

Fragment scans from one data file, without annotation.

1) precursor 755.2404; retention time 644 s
755.2410, 100
179.0351, 3
133.0270, 1
619.1815, 1
751.2071, 1
